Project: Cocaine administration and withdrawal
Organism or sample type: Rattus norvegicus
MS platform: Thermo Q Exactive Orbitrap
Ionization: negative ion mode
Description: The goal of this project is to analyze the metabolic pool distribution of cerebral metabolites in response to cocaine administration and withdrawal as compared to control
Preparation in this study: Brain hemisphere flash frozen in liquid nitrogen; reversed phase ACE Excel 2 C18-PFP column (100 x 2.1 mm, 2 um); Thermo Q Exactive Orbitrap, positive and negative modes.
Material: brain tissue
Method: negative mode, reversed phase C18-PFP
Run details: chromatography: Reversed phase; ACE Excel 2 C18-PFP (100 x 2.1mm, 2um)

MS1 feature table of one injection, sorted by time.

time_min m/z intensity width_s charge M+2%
0.66 118.1 2.1e5 3 - -
0.66 394.0 1.4e5 2 1 21
0.66 318.0 1.2e5 2 1 -
0.66 401.0 9.8e4 2 1 -
0.66 286.0 8.7e4 2 - -
0.66 260.9 6.8e4 3 1 -
0.66 311.1 6.3e4 3 - -
0.66 252.1 5.8e4 3 - -
0.66 268.0 4.3e4 3 - -
0.66 282.9 4.2e4 4 - -
0.66 325.0 3.0e5 2 1 9
0.66 161.0 2.1e5 6 1 9
0.66 305.1 1.1e5 3 1 -
0.66 365.0 7.5e4 2 - -
0.66 331.1 6.0e4 3 - -
0.66 435.9 5.8e4 3 1 -
0.66 382.2 5.3e4 3 - -
0.66 263.0 5.0e4 3 1 -
0.66 105.1 4.8e4 4 - -
0.66 270.0 4.1e4 2 - -
0.67 179.1 2.2e6 2 1 2
0.67 186.1 8.4e5 2 1 4
0.67 366.1 4.5e5 2 1 12
0.67 358.9 3.9e5 2 1 -
0.67 185.1 3.8e5 2 - -
0.67 89.0 3.4e5 2 1 -
0.67 119.0 2.0e5 2 - -
0.67 373.1 1.8e5 4 - -
0.67 101.0 1.5e5 3 - -
0.67 298.1 1.3e5 2 1 -
0.67 113.0 1.2e5 2 - -
0.67 184.1 1.2e5 2 - -
0.67 143.1 9.6e4 2 - -
0.67 117.0 9.1e4 3 - -
0.67 358.2 8.4e4 3 - -
0.67 404.0 7.8e4 2 - -
0.67 278.9 7.7e4 2 - -
0.67 381.0 7.4e4 2 - -
0.67 225.1 6.5e4 2 - -
0.67 388.1 6.5e4 2 - -
